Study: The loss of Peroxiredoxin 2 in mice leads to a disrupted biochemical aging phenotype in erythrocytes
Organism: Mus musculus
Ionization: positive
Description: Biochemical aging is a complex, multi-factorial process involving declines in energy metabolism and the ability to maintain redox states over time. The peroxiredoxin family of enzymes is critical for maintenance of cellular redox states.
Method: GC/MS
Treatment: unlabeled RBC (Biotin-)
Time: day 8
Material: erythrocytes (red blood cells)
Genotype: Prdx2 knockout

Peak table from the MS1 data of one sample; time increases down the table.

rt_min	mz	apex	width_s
10.74	214.2	1.8e5	1
10.74	148.2	1.8e5	1
10.74	88.1	1.8e5	1
10.74	131.1	1.8e5	1
10.74	114.1	1.7e5	1
10.74	172.1	1.5e5	1
10.74	112.1	1.3e5	1
10.74	102.1	1.3e5	1
10.74	69.0	1.2e5	1
10.74	55.1	1.2e5	1
10.74	320.2	1.2e5	1
10.74	219.2	1.1e5	1
10.74	140.1	1.0e5	1
10.74	85.0	1.0e5	1
10.74	186.1	9.8e4	1
10.74	314.8	9.3e4	1
10.74	201.2	9.2e4	1
10.74	216.2	9.1e4	1
10.74	199.7	8.9e4	1
10.74	84.0	8.8e4	1
10.74	191.2	8.5e4	1
10.74	232.1	8.1e4	1
10.74	151.2	8.0e4	1
10.74	217.1	7.9e4	1
10.74	116.0	7.7e4	1
10.74	215.2	7.6e4	1
10.74	142.2	6.8e4	2
10.74	95.0	6.4e4	2
10.74	227.5	6.4e4	2
10.74	141.4	6.4e4	1
10.74	212.2	6.3e4	1
10.74	130.1	2.9e5	1
10.74	202.1	1.8e5	1
10.74	132.2	1.7e5	1
10.74	229.1	1.6e5	1
10.74	71.3	1.3e5	1
10.74	133.0	1.3e5	2
10.74	77.0	1.2e5	3
10.74	145.7	1.1e5	2
10.74	329.2	1.1e5	1
10.74	160.2	1.1e5	1
10.74	117.1	9.3e4	2
10.74	170.2	8.2e4	1
10.74	70.1	7.9e4	1
10.74	232.3	7.0e4	2
10.74	126.5	6.9e4	1
10.74	58.3	6.5e4	1
10.74	99.1	6.4e4	1
10.74	149.1	7.8e4	2
10.75	66.0	6.3e4	1
10.76	209.1	1.1e5	2
10.76	206.2	8.8e4	3
10.77	221.2	7.6e4	1
10.78	281.2	1.3e5	2
10.79	129.1	9.1e4	1
10.79	55.1	7.3e4	1
10.79	280.8	7.7e4	1
10.81	299.2	8.5e4	2
10.82	216.6	6.7e4	1
10.83	217.5	6.6e4	2
10.83	218.2	2.7e5	1
10.84	72.7	1.5e5	2
10.85	146.8	1.5e5	2
10.86	72.0	6.4e4	2
10.88	133.1	8.5e4	7
10.88	281.1	1.0e5	2
10.88	299.1	8.5e4	2
10.89	209.1	9.1e4	3
10.89	299.3	8.2e4	2
10.90	191.5	6.3e4	1
10.93	72.5	1.3e5	2
10.93	77.1	9.6e4	2
10.93	191.2	8.4e4	4
10.95	299.2	8.5e4	2
10.96	96.1	9.2e4	3
10.97	148.9	8.6e4	2
10.97	208.9	6.9e4	2
10.97	75.5	8.8e4	2
10.98	148.1	7.6e4	1
10.99	204.4	7.3e4	2
10.99	93.1	7.5e4	2
11.00	72.5	1.6e5	1
11.01	96.1	8.2e4	2
11.03	208.1	1.2e5	9
11.05	77.2	9.7e4	3
11.05	146.8	2.2e5	5
11.05	59.1	7.0e4	2
11.06	145.5	6.4e4	1
11.08	191.1	8.4e4	4
11.08	72.5	1.0e5	4
11.09	281.1	1.2e5	2
11.09	221.2	1.0e5	1
11.09	298.9	8.0e4	1
11.09	209.1	7.6e4	4
11.10	205.5	6.8e4	2
11.10	206.4	1.0e5	3
11.13	72.9	2.4e5	2
11.13	146.5	8.7e4	1
11.14	206.4	1.2e5	3
11.16	209.2	1.2e5	2
11.17	205.3	6.8e4	1
11.17	76.7	6.6e4	1
11.18	146.0	7.0e4	2
11.19	299.2	6.7e4	1
11.20	133.0	9.0e4	4
11.20	206.6	2.4e5	2
11.21	133.3	6.8e4	2
11.22	209.2	1.1e5	4
11.22	148.1	6.3e4	7
11.22	281.2	1.2e5	4
11.22	149.1	6.7e4	2
11.23	206.3	1.3e5	1
11.25	74.7	9.4e4	2
11.26	77.1	7.7e4	2
11.27	221.2	1.0e5	1
11.27	188.9	7.2e4	1
11.27	146.3	7.0e4	2
11.27	76.9	1.1e5	2
11.27	55.1	6.9e4	1
11.28	96.3	7.9e4	3
11.29	206.3	6.6e4	2
11.32	208.2	1.7e5	1
11.32	116.1	1.3e5	1
11.32	142.2	9.5e4	1
11.32	160.1	7.9e4	1
11.33	144.2	1.8e5	2
11.33	148.9	8.2e4	2
11.34	206.4	7.6e4	2
11.34	209.1	1.1e5	2
11.35	96.1	7.3e4	2
11.36	133.1	2.9e5	1
11.36	312.3	2.8e5	1
11.36	69.1	2.4e5	1
11.36	130.1	2.4e5	1
11.36	57.1	2.1e5	1
11.36	72.1	1.7e5	2
11.36	146.3	1.5e5	2
11.36	143.0	1.5e5	1
11.36	201.2	1.1e5	1
11.36	97.0	1.1e5	1
11.36	269.2	1.0e5	2
11.36	56.1	1.0e5	2
11.36	83.1	1.0e5	1
11.36	59.1	9.1e4	2
11.36	185.1	8.3e4	1
11.36	58.2	7.6e4	2
11.36	115.3	7.5e4	2
11.36	134.2	7.2e4	1
11.36	285.3	7.2e4	2
11.36	311.1	6.7e4	2
11.36	68.4	6.6e4	2
11.36	283.3	6.3e4	1
11.36	71.1	1.4e5	2
11.36	67.1	1.1e5	1
11.36	81.1	9.8e4	1
11.36	95.1	7.7e4	2
11.36	70.1	7.3e4	2
11.37	299.2	9.4e4	3
11.37	102.1	8.8e4	2
11.37	144.2	8.8e4	2
11.37	100.1	8.1e4	1
11.37	148.1	7.9e4	5
11.41	191.1	7.8e4	3
11.44	72.6	1.3e5	2
11.45	206.6	1.8e5	3
11.46	148.2	6.8e4	4
11.46	96.1	9.8e4	2
11.47	221.2	8.0e4	1
11.47	205.7	6.7e4	3
11.49	299.1	1.2e5	2
11.52	209.2	6.9e4	2
11.52	280.8	6.6e4	2
11.53	209.0	9.8e4	4
11.54	132.7	6.3e4	4
11.54	191.2	2.3e5	1
11.54	318.1	1.6e5	2
11.54	204.2	1.6e5	1
11.54	306.2	1.3e5	1
11.54	148.1	1.2e5	2
11.54	281.2	1.1e5	1
11.54	206.0	8.8e4	1
11.54	205.2	6.7e4	2
11.54	221.1	6.7e4	2
11.54	265.2	6.4e4	1
11.54	149.2	6.4e4	2
11.54	307.3	6.3e4	1
11.54	74.1	1.2e5	2
11.54	72.2	1.1e5	2
11.54	320.4	7.2e4	2
11.54	192.2	6.5e4	2
11.55	69.1	7.7e4	2
11.56	147.3	2.0e5	1
11.57	193.0	6.3e4	1
11.57	76.3	6.6e4	2
11.57	146.6	1.5e5	2
11.62	104.1	3.0e5	1
11.62	69.1	1.8e5	1
11.62	85.1	1.6e5	1
11.62	65.0	1.6e5	2
11.62	77.3	1.4e5	2
11.62	117.2	1.2e5	1
11.62	115.3	7.6e4	1
11.62	120.2	6.9e4	1
11.62	71.1	3.0e5	1
11.62	78.1	2.3e5	1
11.62	119.1	1.9e5	1
11.62	56.2	1.6e5	1
11.62	65.1	1.5e5	1
11.62	134.1	1.4e5	1
11.62	77.0	1.4e5	2
11.62	79.0	1.4e5	1
11.62	70.1	1.4e5	2
11.62	106.0	1.2e5	1
11.62	72.1	9.2e4	4
11.62	103.3	9.0e4	2
11.62	118.2	7.4e4	2
11.62	83.0	7.1e4	1
11.62	131.0	7.0e4	2
11.63	96.0	8.1e4	2
11.64	191.1	8.8e4	2
11.65	281.0	1.1e5	2
11.68	206.4	1.2e5	2
11.70	146.5	9.2e4	2
11.73	76.9	9.1e4	4
11.74	146.0	7.4e4	2
11.76	191.3	8.6e4	2
11.77	281.1	9.4e4	4
11.78	117.1	6.5e4	2
11.78	77.1	6.6e4	2
11.78	72.1	6.3e4	1
11.79	174.2	7.6e4	1
11.79	211.2	6.3e4	4
11.81	92.9	7.1e4	3
11.82	76.1	7.2e4	1
11.82	327.3	1.8e5	1
11.82	299.9	7.4e4	1
11.82	69.0	6.4e4	3
11.83	97.0	6.8e4	2
11.83	96.2	7.9e4	4
11.83	300.4	6.4e4	2
11.84	205.8	8.2e4	2
11.84	146.2	6.7e4	3
11.85	206.3	8.8e4	1
11.86	149.2	8.1e4	1
11.88	93.1	7.5e4	2
11.91	191.1	9.0e4	4
11.92	209.1	1.1e5	3
11.92	341.2	7.4e4	2
11.92	209.9	7.3e4	1
11.92	71.8	6.8e4	2
11.92	130.8	6.6e4	2
11.93	387.2	2.7e5	1
11.93	146.8	2.2e5	2
11.93	227.1	2.1e5	1
11.93	225.0	2.0e5	1
11.93	133.0	1.9e5	1
11.93	217.2	1.4e5	1
11.93	283.1	1.3e5	1
11.93	243.2	1.1e5	1
11.93	285.1	1.1e5	1
11.93	296.1	1.0e5	2
11.93	269.0	9.2e4	1
11.93	206.3	8.7e4	3
11.93	340.9	8.5e4	2
11.93	253.2	8.4e4	1
11.93	252.8	8.2e4	2
11.93	295.1	7.0e4	1
11.93	268.2	6.7e4	1
11.93	72.3	2.1e5	2
11.93	77.0	1.5e5	2
11.93	314.4	9.0e4	2
11.93	55.2	6.5e4	1
12.01	193.2	6.4e4	2
12.01	211.0	1.6e5	2
12.01	148.3	1.1e5	1
12.01	191.1	1.0e5	2
12.01	342.2	8.0e4	1
12.01	299.1	2.1e5	2
12.01	267.2	7.8e4	1
12.02	133.2	1.1e5	1
12.02	227.2	9.7e4	2
12.02	242.2	6.7e4	1
12.02	217.2	6.5e4	1
12.02	225.3	7.6e4	2
12.04	79.0	9.4e4	1
12.05	95.1	1.3e5	2
12.05	202.2	1.2e5	1
12.06	74.2	2.0e5	1
12.06	208.1	1.7e5	2
12.06	67.2	1.4e5	2
12.06	96.2	1.3e5	3
12.06	132.2	1.1e5	1
12.06	146.3	1.1e5	2
12.06	118.2	1.1e5	1
12.06	72.0	9.0e4	2
12.06	80.1	7.3e4	2
12.06	135.1	7.2e4	1
12.06	144.5	6.8e4	2
12.06	119.1	6.6e4	2
12.06	55.1	2.9e5	2
12.06	69.1	2.5e5	1
12.06	116.4	1.9e5	2
12.06	145.2	1.8e5	2
12.06	66.9	1.6e5	2
12.06	81.1	1.5e5	1
12.06	83.2	1.4e5	1
12.06	133.1	1.4e5	1
12.06	98.1	1.3e5	2
12.06	82.1	1.1e5	1
12.06	70.1	1.0e5	1
12.06	109.3	1.0e5	1
12.06	68.1	9.3e4	2
12.06	185.2	9.0e4	1
12.06	57.1	9.0e4	2
12.06	97.1	9.0e4	3
12.06	54.2	8.9e4	2
12.06	222.2	8.8e4	1
12.06	130.0	8.7e4	2
12.06	58.1	8.5e4	1
12.06	110.2	7.7e4	1
12.07	91.1	7.8e4	2
12.07	253.0	6.5e4	1
12.07	338.7	6.4e4	2
12.07	84.3	6.3e4	2
12.07	92.9	9.0e4	4
12.09	221.3	6.4e4	1
12.10	206.2	9.0e4	1
12.10	93.2	6.6e4	5
12.10	66.1	6.5e4	1
12.10	205.0	6.4e4	1
12.10	90.9	6.5e4	1
12.13	191.2	9.6e4	2
12.14	74.4	1.1e5	2
12.15	221.2	6.5e4	3
12.15	69.1	1.8e5	1
12.15	201.2	1.2e5	1
12.15	97.2	1.2e5	1
12.15	146.2	1.0e5	3
12.15	340.3	9.5e4	2
12.15	68.3	8.6e4	2
12.15	81.2	7.2e4	2
12.15	70.2	6.8e4	2
12.15	57.1	2.6e5	1
12.15	72.1	2.3e5	1
12.15	116.1	1.7e5	2
12.15	133.0	1.4e5	2
12.15	56.1	1.1e5	1
12.15	71.1	1.1e5	1
12.15	83.2	9.9e4	2
12.15	67.1	8.3e4	1
12.15	143.2	8.2e4	2
12.15	185.1	7.7e4	1
12.15	61.1	7.2e4	1
12.15	187.2	7.0e4	1
12.15	95.1	6.9e4	2
12.15	98.2	6.5e4	1
12.17	206.5	1.3e5	2
12.17	66.1	6.5e4	1
12.18	71.7	6.7e4	1
12.19	116.1	2.2e5	1
12.19	174.2	2.2e5	1
12.19	86.2	1.1e5	1
12.19	74.2	9.9e4	1
12.19	170.3	7.9e4	1
12.19	146.2	7.5e4	2
12.19	172.3	7.2e4	1
12.20	144.2	2.8e5	1
12.20	148.1	1.3e5	1
12.20	143.3	1.1e5	1
12.20	156.2	1.0e5	1
12.20	129.2	8.4e4	1
12.20	100.2	7.9e4	1
12.21	341.2	6.3e4	5
12.23	146.7	2.1e5	2
12.24	205.7	9.4e4	2
12.25	74.2	9.1e4	3
12.25	96.1	9.1e4	3
12.25	217.2	8.8e4	1
12.25	191.2	7.6e4	3
12.25	93.1	7.6e4	3
12.26	209.1	1.2e5	3
12.27	149.3	6.4e4	3
12.30	281.1	1.5e5	3
12.30	133.2	1.1e5	5
12.31	206.7	3.0e5	1
12.32	147.9	6.4e4	3
12.33	205.8	8.5e4	2
12.33	221.2	6.5e4	3
12.36	74.5	1.1e5	2
12.36	95.3	7.8e4	2
12.37	177.1	6.6e4	2
12.38	281.2	1.6e5	2
12.39	146.6	1.5e5	2
12.40	129.1	9.3e4	3
12.40	149.2	7.0e4	1
12.40	131.2	6.9e4	2
12.41	77.0	1.7e5	2
12.41	56.3	1.4e5	2
12.41	79.1	1.4e5	1
12.41	89.1	1.3e5	1
